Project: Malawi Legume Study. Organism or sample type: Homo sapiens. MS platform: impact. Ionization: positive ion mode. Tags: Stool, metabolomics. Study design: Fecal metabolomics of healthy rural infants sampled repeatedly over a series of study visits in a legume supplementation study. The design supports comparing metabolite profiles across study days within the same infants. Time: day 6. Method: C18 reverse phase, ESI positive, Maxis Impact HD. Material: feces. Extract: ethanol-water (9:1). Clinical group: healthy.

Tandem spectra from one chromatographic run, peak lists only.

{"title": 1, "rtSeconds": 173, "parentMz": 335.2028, "Mz": [99.080, 103.053, 118.067, 119.071, 120.076, 130.050, 130.088, 155.047, 158.094, 162.053, 176.109, 177.104, 183.118, 192.091, 194.957, 212.147, 233.160, 239.101, 269.020, 272.302, 283.112, 295.203, 302.119, 303.152, 304.153, 306.060, 312.940, 333.196], "abundance": [9, 6, 8, 7, 15, 9, 7, 7, 25, 8, 100, 19, 8, 8, 18, 8, 13, 6, 8, 9, 13, 8, 10, 13, 10, 9, 7, 7]}

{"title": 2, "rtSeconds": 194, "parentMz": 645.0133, "Mz": [129.104, 156.124, 159.066, 172.078, 177.111, 188.874, 205.107, 213.082, 222.105, 228.910, 271.064, 284.093, 315.039, 348.009, 352.824, 360.658, 365.157, 373.169, 377.210, 407.882, 422.231, 426.076, 467.182, 477.951, 495.682, 544.329, 544.942, 550.097, 583.966, 588.952, 622.007, 641.899, 642.706, 643.004, 643.271, 645.013], "abundance": [56, 41, 51, 36, 66, 38, 66, 43, 54, 38, 43, 38, 36, 79, 61, 39, 41, 48, 41, 46, 41, 39, 59, 48, 41, 43, 61, 43, 39, 43, 100, 41, 59, 41, 41, 98]}

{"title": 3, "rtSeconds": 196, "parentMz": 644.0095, "Mz": [148.096, 177.058, 181.111, 182.970, 204.091, 242.110, 245.117, 266.148, 277.115, 298.002, 334.167, 348.837, 388.888, 390.052, 401.308, 401.988, 415.987, 422.965, 426.184, 454.165, 456.243, 457.212, 492.178, 493.017, 499.182, 506.381, 522.304, 523.960, 539.986, 540.584, 591.002, 637.324, 641.003, 641.799, 642.274, 644.016], "abundance": [8, 12, 8, 7, 9, 13, 7, 12, 7, 9, 9, 7, 10, 7, 10, 11, 11, 14, 8, 9, 7, 10, 7, 7, 11, 8, 8, 10, 7, 8, 8, 7, 14, 7, 11, 100]}

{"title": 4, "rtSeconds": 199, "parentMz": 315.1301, "Mz": [105.027, 106.997, 111.081, 140.977, 149.058, 150.045, 150.063, 151.067, 177.022, 179.139, 184.104, 210.092, 221.069, 226.103, 227.115, 228.121, 229.071, 230.924, 240.085, 244.036, 255.121, 255.231, 256.050, 270.130, 274.077, 285.093, 288.137, 289.990, 294.049, 297.115, 297.143, 298.111, 305.091, 313.142, 315.128], "abundance": [5, 6, 6, 6, 100, 6, 11, 5, 6, 4, 4, 3, 5, 5, 6, 3, 7, 4, 5, 6, 10, 6, 5, 3, 4, 6, 7, 5, 4, 7, 7, 4, 3, 8, 20]}

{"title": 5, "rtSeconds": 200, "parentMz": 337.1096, "Mz": [110.071, 132.928, 137.027, 140.999, 163.012, 204.992, 232.135, 232.968, 233.002, 235.946, 238.945, 252.946, 254.110, 255.067, 257.983, 264.100, 268.956, 270.030, 270.179, 279.953, 281.137, 293.936, 294.083, 308.909, 315.164, 319.174, 332.894], "abundance": [81, 65, 70, 51, 46, 81, 51, 46, 100, 49, 54, 43, 73, 68, 49, 68, 46, 70, 59, 62, 59, 76, 76, 46, 57, 51, 70]}

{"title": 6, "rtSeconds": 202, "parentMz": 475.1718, "Mz": [116.996, 134.098, 152.990, 182.070, 183.089, 197.110, 210.078, 210.127, 212.129, 225.106, 229.137, 239.120, 271.148, 282.805, 291.771, 299.137, 300.137, 300.917, 300.996, 304.085, 332.868, 336.035, 337.869, 352.217, 354.988, 372.855, 376.953, 427.896, 431.464, 433.095, 435.986, 451.401, 461.043, 472.542, 475.173], "abundance": [3, 3, 3, 4, 4, 4, 4, 3, 6, 6, 3, 8, 8, 3, 4, 100, 22, 3, 3, 5, 4, 3, 4, 3, 7, 4, 4, 3, 6, 4, 3, 3, 3, 5, 78]}

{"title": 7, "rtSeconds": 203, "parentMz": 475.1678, "Mz": [86.094, 119.046, 154.010, 194.091, 195.107, 201.112, 212.108, 212.129, 213.141, 228.122, 229.164, 240.121, 241.199, 252.097, 257.128, 260.910, 263.029, 268.886, 271.142, 272.139, 297.163, 299.137, 300.141, 301.130, 302.994, 322.876, 327.813, 345.074, 355.693, 360.684, 373.192, 394.419, 413.983, 416.039, 470.939, 475.169], "abundance": [7, 9, 11, 9, 11, 8, 11, 11, 18, 8, 8, 14, 8, 8, 8, 8, 8, 9, 11, 12, 9, 100, 35, 8, 10, 8, 9, 10, 8, 9, 9, 9, 8, 9, 9, 42]}

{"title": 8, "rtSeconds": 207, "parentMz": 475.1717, "Mz": [90.971, 129.101, 135.106, 136.075, 145.026, 184.092, 195.085, 195.112, 224.097, 225.048, 230.121, 232.135, 239.116, 257.124, 272.150, 280.095, 284.105, 295.702, 299.138, 300.142, 307.026, 324.907, 348.123, 362.138, 380.853, 383.043, 386.993, 395.207, 410.973, 420.833, 429.093, 435.080, 448.486, 450.990, 457.188, 475.175], "abundance": [4, 4, 4, 4, 4, 5, 5, 4, 4, 4, 4, 4, 5, 4, 6, 4, 4, 4, 100, 11, 4, 4, 4, 4, 4, 4, 4, 8, 7, 5, 5, 5, 4, 4, 6, 33]}

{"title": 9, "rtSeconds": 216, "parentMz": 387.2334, "Mz": [115.035, 133.099, 135.007, 145.102, 149.098, 155.080, 157.110, 163.035, 163.109, 181.104, 191.022, 196.132, 198.142, 199.143, 211.147, 223.155, 227.145, 235.159, 237.160, 241.123, 244.902, 249.162, 252.203, 269.201, 292.000, 317.126, 328.231, 335.236, 339.348, 353.254, 354.251, 360.153, 371.254, 372.261, 385.080, 387.236], "abundance": [10, 9, 8, 11, 11, 12, 12, 10, 12, 11, 9, 11, 11, 9, 48, 10, 12, 10, 10, 11, 9, 25, 9, 13, 10, 12, 9, 19, 13, 58, 9, 16, 79, 27, 11, 100]}

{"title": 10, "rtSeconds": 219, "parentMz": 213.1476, "Mz": [97.989, 103.050, 104.904, 123.116, 125.959, 129.934, 131.924, 144.002, 149.941, 166.007, 172.920, 172.960, 184.018, 192.891, 195.099, 198.956], "abundance": [74, 62, 64, 59, 59, 64, 48, 100, 64, 52, 52, 71, 57, 57, 38, 86]}

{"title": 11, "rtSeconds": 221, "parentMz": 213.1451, "Mz": [84.956, 102.969, 109.085, 117.996, 121.067, 137.055, 139.010, 149.951, 178.136, 181.002, 188.830, 189.881, 195.123, 203.932, 213.147], "abundance": [5, 5, 8, 6, 5, 6, 5, 9, 11, 7, 6, 5, 6, 7, 100]}

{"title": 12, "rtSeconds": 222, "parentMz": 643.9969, "Mz": [140.993, 160.088, 181.978, 207.019, 237.163, 267.120, 268.114, 320.972, 329.650, 337.084, 340.213, 348.063, 411.294, 423.995, 425.741, 431.223, 465.512, 468.129, 474.083, 502.235, 503.764, 507.012, 513.124, 516.217, 520.212, 531.954, 540.558, 554.786, 557.913, 564.593, 567.760, 592.380, 623.130, 636.537, 641.105, 642.299], "abundance": [68, 43, 55, 49, 51, 47, 55, 58, 75, 43, 47, 45, 43, 49, 58, 45, 47, 45, 53, 49, 49, 55, 68, 57, 45, 55, 49, 53, 91, 66, 53, 53, 47, 47, 100, 49]}

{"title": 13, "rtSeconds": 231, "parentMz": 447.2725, "Mz": [145.008, 145.027, 149.065, 181.097, 214.067, 231.126, 234.108, 241.013, 264.968, 273.145, 291.021, 295.115, 299.142, 304.673, 306.251, 310.959, 325.050, 345.106, 350.709, 351.913, 363.965, 372.271, 376.201, 380.022, 384.219, 387.189, 396.916, 400.167, 403.029, 404.461, 414.448, 416.896, 429.061, 431.879, 445.265, 447.268], "abundance": [6, 13, 9, 6, 8, 9, 6, 9, 6, 10, 5, 6, 9, 6, 7, 7, 8, 5, 9, 7, 8, 9, 8, 5, 9, 5, 6, 8, 9, 6, 7, 6, 9, 8, 6, 100]}

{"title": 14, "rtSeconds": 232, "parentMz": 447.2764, "Mz": [93.047, 159.093, 165.000, 171.079, 194.896, 195.087, 197.019, 200.126, 200.934, 209.943, 227.124, 229.141, 231.012, 231.096, 244.164, 274.186, 290.073, 309.099, 324.118, 325.897, 327.180, 339.203, 343.884, 354.916, 355.151, 360.364, 365.702, 372.269, 377.668, 419.117, 421.054, 425.116, 427.317, 431.839, 440.040, 445.277], "abundance": [81, 67, 50, 67, 61, 64, 56, 69, 50, 75, 56, 56, 61, 56, 56, 44, 89, 75, 53, 89, 61, 89, 75, 61, 72, 58, 100, 50, 72, 75, 53, 61, 64, 78, 53, 53]}

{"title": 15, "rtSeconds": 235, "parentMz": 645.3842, "Mz": [94.060, 147.121, 173.133, 177.058, 187.029, 201.981, 213.158, 256.218, 286.846, 339.263, 371.190, 380.294, 380.843, 382.008, 392.659, 397.302, 398.322, 415.331, 426.701, 428.056, 431.827, 433.323, 435.332, 448.311, 469.253, 469.338, 472.305, 529.592, 554.959, 571.504, 584.278, 587.791, 612.494, 628.123, 643.769, 643.878], "abundance": [32, 35, 51, 35, 39, 36, 32, 36, 35, 36, 36, 32, 36, 36, 32, 100, 44, 79, 32, 43, 36, 39, 39, 32, 40, 47, 32, 43, 47, 32, 43, 35, 36, 32, 47, 49]}

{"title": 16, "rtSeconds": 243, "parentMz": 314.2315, "Mz": [80.056, 85.026, 87.046, 105.030, 128.981, 146.096, 149.060, 158.921, 167.065, 177.132, 184.101, 186.922, 190.975, 191.037, 197.042, 201.047, 212.198, 214.112, 223.123, 230.941, 255.159, 256.165, 256.857, 258.018, 262.077, 265.159, 274.912, 299.140, 310.155, 311.192, 312.319, 314.234], "abundance": [5, 47, 8, 5, 7, 10, 65, 6, 5, 6, 5, 5, 5, 6, 4, 6, 6, 5, 7, 5, 25, 11, 8, 6, 9, 8, 5, 5, 5, 6, 7, 100]}

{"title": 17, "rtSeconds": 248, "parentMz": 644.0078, "Mz": [86.091, 97.064, 136.917, 150.062, 161.998, 163.060, 212.029, 239.119, 246.967, 248.123, 258.273, 315.139, 323.027, 356.264, 367.296, 370.226, 375.188, 396.193, 417.328, 431.320, 455.240, 486.195, 492.466, 531.047, 532.998, 541.812, 545.498, 545.760, 565.608, 567.302, 571.173, 592.089, 598.911, 627.220, 640.796, 644.006], "abundance": [7, 10, 9, 9, 7, 8, 9, 11, 9, 7, 10, 7, 10, 8, 7, 8, 8, 11, 7, 11, 8, 7, 7, 8, 7, 8, 8, 9, 8, 10, 10, 11, 8, 8, 10, 100]}

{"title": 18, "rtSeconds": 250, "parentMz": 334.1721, "Mz": [93.071, 95.084, 116.062, 133.016, 134.099, 134.994, 149.061, 155.008, 171.067, 190.985, 195.950, 198.045, 203.992, 212.122, 213.124, 237.153, 246.157, 246.838, 247.071, 248.955, 249.137, 264.152, 265.149, 266.133, 271.871, 299.205, 301.064, 317.149, 331.215, 334.174], "abundance": [40, 44, 40, 46, 34, 40, 100, 44, 32, 50, 46, 56, 44, 46, 48, 100, 44, 34, 52, 44, 64, 74, 70, 54, 52, 52, 56, 76, 36, 70]}

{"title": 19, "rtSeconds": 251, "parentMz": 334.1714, "Mz": [85.033, 121.100, 127.110, 132.928, 136.919, 140.980, 149.054, 149.133, 153.073, 158.029, 176.094, 202.958, 204.031, 204.886, 213.128, 240.166, 241.084, 247.145, 264.979, 267.163, 279.864, 281.128, 281.223, 283.092, 299.090, 299.194, 302.119, 312.142, 315.153, 318.158, 321.244, 322.911, 323.128, 325.679, 328.904, 334.169], "abundance": [54, 42, 34, 33, 30, 37, 58, 33, 25, 30, 33, 100, 39, 40, 30, 51, 28, 43, 33, 61, 43, 28, 25, 25, 31, 31, 37, 31, 27, 42, 27, 34, 45, 36, 30, 60]}

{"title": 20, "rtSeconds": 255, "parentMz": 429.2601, "Mz": [85.029, 132.952, 145.007, 149.140, 159.116, 169.033, 175.069, 189.112, 190.996, 215.120, 228.192, 236.065, 238.162, 253.124, 301.087, 310.909, 325.057, 337.006, 339.226, 349.234, 357.077, 372.154, 379.045, 382.368, 382.425, 382.740, 392.986, 395.246, 397.686, 401.690, 403.703, 412.169, 414.297, 419.021, 427.281, 429.264], "abundance": [8, 7, 7, 9, 6, 6, 6, 6, 7, 6, 8, 11, 6, 5, 6, 7, 6, 5, 6, 11, 6, 13, 7, 8, 8, 6, 6, 8, 7, 7, 9, 8, 13, 10, 7, 100]}

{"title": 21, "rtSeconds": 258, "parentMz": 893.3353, "Mz": [157.985, 205.045, 212.128, 236.138, 240.116, 266.998, 272.161, 299.139, 300.142, 301.161, 393.186, 405.363, 431.186, 462.201, 462.243, 475.171, 476.174, 491.585, 494.943, 494.987, 549.957, 561.570, 586.265, 612.372, 655.027, 661.802, 670.947, 686.396, 761.316, 762.299, 793.028, 810.588, 816.595, 840.372, 865.429, 878.097], "abundance": [6, 6, 6, 7, 6, 6, 8, 100, 27, 9, 8, 7, 13, 6, 15, 63, 7, 7, 7, 6, 6, 8, 6, 6, 7, 8, 6, 7, 10, 7, 7, 7, 7, 6, 6, 6]}

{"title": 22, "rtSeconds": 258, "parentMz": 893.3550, "Mz": [182.069, 212.127, 215.143, 240.914, 241.133, 257.124, 259.133, 274.160, 282.134, 298.945, 299.052, 299.138, 300.143, 330.875, 337.098, 361.018, 395.995, 432.177, 436.146, 454.985, 471.756, 475.123, 475.174, 476.166, 589.462, 607.223, 687.962, 743.289, 755.085, 761.302, 762.313, 796.595, 809.199, 819.647, 847.723, 893.346], "abundance": [5, 6, 4, 5, 7, 6, 5, 5, 4, 5, 8, 100, 11, 6, 4, 5, 4, 7, 5, 5, 5, 5, 45, 5, 5, 5, 6, 5, 5, 12, 11, 5, 5, 5, 6, 10]}

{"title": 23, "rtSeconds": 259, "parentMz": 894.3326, "Mz": [178.929, 184.074, 195.149, 213.163, 215.104, 227.071, 241.119, 263.135, 271.127, 287.131, 299.139, 300.144, 301.155, 302.149, 354.077, 407.029, 475.075, 475.180, 476.180, 476.212, 564.125, 584.218, 585.175, 585.257, 595.109, 608.549, 646.219, 667.644, 687.050, 691.095, 706.236, 761.306, 857.243, 865.058, 877.915, 888.478], "abundance": [5, 5, 5, 5, 5, 5, 8, 5, 6, 8, 100, 21, 10, 8, 5, 5, 6, 31, 8, 6, 5, 5, 5, 5, 6, 6, 5, 5, 5, 5, 5, 23, 5, 5, 7, 6]}

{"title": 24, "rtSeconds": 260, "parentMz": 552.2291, "Mz": [146.093, 155.069, 155.105, 172.936, 184.127, 190.951, 211.137, 215.182, 221.221, 269.107, 295.179, 321.928, 331.048, 377.104, 383.797, 393.145, 395.227, 396.227, 413.184, 413.232, 414.238, 429.118, 431.243, 449.255, 482.495, 493.187, 494.174, 495.148, 511.126, 511.204, 512.218, 513.201, 529.217, 530.218, 531.209, 548.794], "abundance": [9, 5, 5, 5, 6, 6, 5, 6, 5, 5, 5, 5, 5, 5, 6, 5, 21, 11, 8, 39, 24, 10, 18, 9, 5, 20, 5, 6, 6, 35, 6, 5, 100, 26, 15, 6]}

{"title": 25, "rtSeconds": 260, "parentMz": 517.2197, "Mz": [76.038, 132.103, 142.937, 144.931, 162.133, 173.088, 173.128, 178.949, 183.127, 187.110, 193.102, 208.938, 242.045, 253.126, 284.138, 315.152, 321.267, 333.168, 344.241, 377.707, 395.483, 407.028, 411.162, 432.862, 442.138, 444.834, 460.046, 461.075, 469.343, 477.029, 486.061, 494.191, 494.744, 498.382, 514.462, 517.219], "abundance": [7, 7, 100, 14, 14, 7, 11, 9, 11, 7, 8, 11, 8, 10, 7, 7, 13, 8, 10, 13, 8, 8, 13, 13, 7, 9, 7, 8, 8, 9, 10, 8, 8, 10, 8, 36]}

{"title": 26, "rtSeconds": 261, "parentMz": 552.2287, "Mz": [83.088, 143.047, 154.932, 163.147, 168.112, 175.034, 251.092, 254.995, 335.048, 349.060, 357.291, 395.226, 396.229, 397.225, 400.207, 409.131, 411.222, 413.234, 414.244, 429.233, 431.245, 432.257, 434.998, 449.270, 493.190, 494.194, 495.191, 511.204, 511.503, 512.201, 529.215, 530.220, 531.212, 533.227, 534.213, 552.224], "abundance": [6, 3, 5, 4, 6, 4, 4, 3, 6, 5, 7, 23, 11, 4, 3, 4, 5, 55, 6, 4, 24, 5, 3, 4, 29, 13, 4, 23, 4, 7, 100, 39, 5, 5, 5, 4]}

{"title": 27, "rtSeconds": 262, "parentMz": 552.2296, "Mz": [141.995, 160.189, 163.149, 190.959, 215.076, 269.109, 273.000, 286.684, 301.099, 339.195, 347.069, 365.085, 390.714, 395.227, 396.230, 397.211, 413.237, 414.233, 415.234, 431.245, 432.251, 433.176, 435.657, 479.232, 488.659, 493.197, 494.194, 511.204, 512.207, 513.213, 529.143, 529.216, 530.175, 530.217, 531.210, 552.232], "abundance": [4, 5, 5, 4, 6, 6, 4, 4, 5, 4, 4, 4, 4, 26, 10, 4, 66, 12, 5, 15, 14, 4, 4, 5, 4, 27, 9, 44, 15, 6, 8, 100, 7, 27, 10, 12]}

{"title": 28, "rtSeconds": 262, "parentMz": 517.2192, "Mz": [109.098, 110.018, 111.047, 115.072, 142.938, 144.936, 160.950, 162.112, 181.106, 190.957, 203.075, 243.207, 248.859, 250.921, 260.045, 264.902, 281.986, 300.346, 304.209, 351.165, 357.087, 357.278, 372.854, 381.198, 381.307, 388.706, 401.332, 416.923, 438.256, 441.052, 446.259, 459.098, 470.254, 486.404, 515.356, 517.224], "abundance": [8, 8, 8, 7, 100, 12, 7, 12, 7, 8, 7, 7, 7, 7, 8, 7, 8, 7, 7, 9, 10, 24, 7, 7, 8, 8, 7, 8, 7, 12, 7, 7, 9, 8, 11, 66]}

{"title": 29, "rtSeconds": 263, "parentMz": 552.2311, "Mz": [395.225, 396.234, 413.236, 414.238, 431.245, 432.240, 449.262, 493.190, 494.195, 511.148, 511.203, 512.205, 513.216, 529.214, 530.220, 531.216, 547.218], "abundance": [17, 4, 31, 9, 15, 4, 4, 18, 7, 4, 22, 10, 3, 100, 22, 12, 5]}

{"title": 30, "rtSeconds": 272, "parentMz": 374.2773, "Mz": [133.100, 145.101, 159.116, 185.132, 199.147, 213.163, 227.179, 239.178, 245.154, 254.203, 273.184, 337.251, 355.263, 356.266, 357.270, 374.276], "abundance": [3, 4, 5, 4, 4, 7, 4, 8, 7, 5, 3, 6, 100, 29, 3, 9]}

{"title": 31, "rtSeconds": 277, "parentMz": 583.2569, "Mz": [113.071, 123.003, 163.032, 184.045, 185.135, 199.003, 237.095, 243.936, 254.099, 269.125, 272.110, 284.236, 292.985, 297.098, 297.124, 298.119, 299.138, 306.177, 321.918, 337.106, 343.154, 374.251, 384.310, 406.178, 417.863, 425.054, 470.434, 484.286, 486.402, 502.188, 541.144, 544.251, 545.042, 550.693, 555.608, 583.262], "abundance": [7, 6, 6, 7, 6, 7, 6, 7, 8, 14, 8, 7, 7, 14, 68, 15, 15, 9, 6, 6, 6, 6, 8, 6, 6, 6, 8, 8, 9, 8, 8, 7, 7, 7, 8, 100]}

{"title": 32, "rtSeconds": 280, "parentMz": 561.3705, "Mz": [81.068, 98.054, 107.084, 123.094, 127.114, 135.121, 185.145, 189.173, 198.100, 198.871, 204.178, 215.182, 231.205, 242.050, 245.033, 270.927, 273.263, 283.242, 289.191, 323.116, 331.022, 339.146, 342.908, 356.070, 367.334, 384.328, 385.347, 386.099, 449.243, 469.773, 473.010, 512.723, 515.247, 528.219, 541.885, 542.034], "abundance": [61, 50, 50, 84, 64, 52, 50, 86, 50, 55, 48, 68, 59, 89, 86, 57, 86, 55, 66, 100, 55, 55, 75, 73, 80, 55, 75, 59, 86, 66, 82, 50, 55, 70, 50, 55]}

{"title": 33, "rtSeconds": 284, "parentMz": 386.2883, "Mz": [81.067, 85.027, 95.083, 99.989, 109.074, 117.067, 123.120, 165.161, 173.081, 177.096, 183.177, 190.961, 195.042, 196.018, 201.170, 214.126, 221.061, 237.116, 240.041, 245.228, 249.865, 264.113, 271.042, 278.938, 284.242, 295.071, 301.134, 323.696, 330.079, 351.365, 364.074, 367.330, 375.242, 384.262, 384.338, 386.294], "abundance": [10, 12, 8, 6, 9, 5, 6, 8, 7, 5, 14, 8, 9, 6, 5, 6, 6, 6, 7, 8, 6, 9, 12, 7, 7, 7, 9, 7, 8, 6, 7, 6, 6, 10, 8, 100]}

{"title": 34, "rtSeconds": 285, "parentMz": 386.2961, "Mz": [83.087, 85.016, 95.081, 102.053, 105.065, 109.101, 110.097, 120.013, 121.032, 124.054, 125.002, 145.103, 148.031, 161.131, 183.165, 220.215, 236.201, 240.122, 247.233, 253.194, 262.104, 273.950, 276.997, 287.044, 301.175, 306.999, 331.209, 361.029, 367.285, 368.175, 368.348, 369.202, 371.341, 373.272, 384.282, 386.294], "abundance": [8, 10, 11, 7, 9, 23, 7, 9, 7, 8, 12, 7, 8, 17, 8, 9, 7, 9, 8, 7, 8, 7, 8, 8, 9, 9, 7, 14, 8, 7, 8, 7, 13, 8, 17, 100]}

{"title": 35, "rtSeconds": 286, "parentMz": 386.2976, "Mz": [85.028, 86.099, 95.083, 97.099, 119.085, 120.027, 123.113, 136.008, 148.987, 165.164, 173.134, 174.934, 184.068, 207.179, 213.958, 227.981, 228.972, 251.113, 253.900, 257.192, 258.038, 263.069, 278.000, 287.963, 306.997, 316.108, 321.196, 333.279, 362.197, 362.346, 363.105, 365.028, 368.651, 375.145, 381.125, 384.264], "abundance": [93, 39, 49, 29, 52, 30, 41, 36, 41, 88, 29, 42, 32, 41, 41, 65, 29, 35, 49, 32, 46, 39, 45, 41, 29, 58, 46, 30, 35, 41, 32, 30, 39, 45, 36, 100]}

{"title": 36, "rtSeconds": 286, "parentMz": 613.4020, "Mz": [95.008, 109.103, 143.095, 161.133, 175.118, 201.167, 208.961, 215.182, 233.225, 265.189, 305.172, 335.147, 341.210, 365.322, 366.322, 383.331, 384.337, 385.338, 389.275, 401.347, 402.345, 410.178, 413.239, 439.130, 450.170, 455.292, 493.199, 511.206, 530.212, 534.459, 537.954, 559.360, 560.357, 577.376, 599.999, 611.299], "abundance": [7, 12, 7, 12, 6, 10, 11, 16, 7, 7, 6, 7, 7, 9, 9, 100, 43, 9, 8, 35, 13, 7, 11, 7, 7, 7, 9, 10, 8, 7, 6, 26, 7, 14, 8, 9]}

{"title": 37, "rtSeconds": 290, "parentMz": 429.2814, "Mz": [85.029, 95.080, 102.970, 139.078, 152.897, 195.120, 219.019, 222.935, 230.935, 235.994, 244.060, 285.067, 289.025, 289.214, 296.925, 314.857, 320.106, 331.223, 334.912, 342.731, 382.039, 383.319, 383.928, 385.050, 385.457, 385.742, 386.258, 386.879, 387.251, 397.176, 411.287, 411.311, 413.275, 418.668, 419.062, 429.277], "abundance": [10, 11, 6, 6, 8, 9, 11, 6, 8, 10, 8, 8, 6, 9, 8, 8, 8, 6, 9, 8, 6, 7, 9, 8, 8, 9, 7, 6, 10, 11, 8, 11, 7, 7, 7, 100]}

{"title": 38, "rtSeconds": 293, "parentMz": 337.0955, "Mz": [81.070, 83.021, 127.019, 153.086, 184.001, 202.998, 209.002, 218.171, 218.982, 237.098, 259.170, 261.054, 264.986, 273.063, 277.189, 290.880, 313.118, 315.010, 315.670, 320.063, 320.155, 335.135, 335.216], "abundance": [89, 67, 74, 85, 74, 70, 63, 70, 100, 78, 63, 74, 74, 93, 85, 63, 70, 59, 96, 85, 70, 67, 93]}

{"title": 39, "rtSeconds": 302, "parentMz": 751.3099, "Mz": [115.954, 157.008, 188.079, 190.984, 216.023, 243.927, 268.009, 297.127, 301.155, 304.188, 323.151, 331.945, 344.148, 373.226, 384.394, 434.755, 435.029, 437.149, 437.191, 438.194, 439.199, 440.206, 446.153, 465.048, 475.168, 475.217, 555.793, 556.688, 591.232, 610.981, 616.443, 619.997, 674.542, 679.913, 702.977, 735.328], "abundance": [6, 5, 4, 4, 4, 4, 4, 7, 8, 4, 5, 5, 5, 5, 4, 4, 5, 10, 100, 11, 8, 4, 4, 6, 5, 5, 6, 7, 5, 5, 5, 5, 4, 6, 5, 6]}

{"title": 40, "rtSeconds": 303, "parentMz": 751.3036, "Mz": [130.150, 187.062, 193.086, 243.025, 271.147, 295.095, 299.142, 305.032, 312.004, 334.828, 349.054, 383.250, 400.169, 420.904, 437.195, 438.194, 457.438, 462.189, 471.485, 484.013, 504.335, 524.363, 540.013, 547.871, 556.743, 581.020, 605.135, 614.188, 637.268, 645.311, 653.143, 686.015, 706.930, 707.380, 734.873, 736.407], "abundance": [7, 6, 8, 8, 8, 8, 16, 9, 9, 7, 11, 7, 7, 7, 100, 37, 13, 8, 11, 7, 7, 6, 7, 6, 8, 7, 9, 7, 8, 6, 8, 6, 8, 8, 7, 8]}
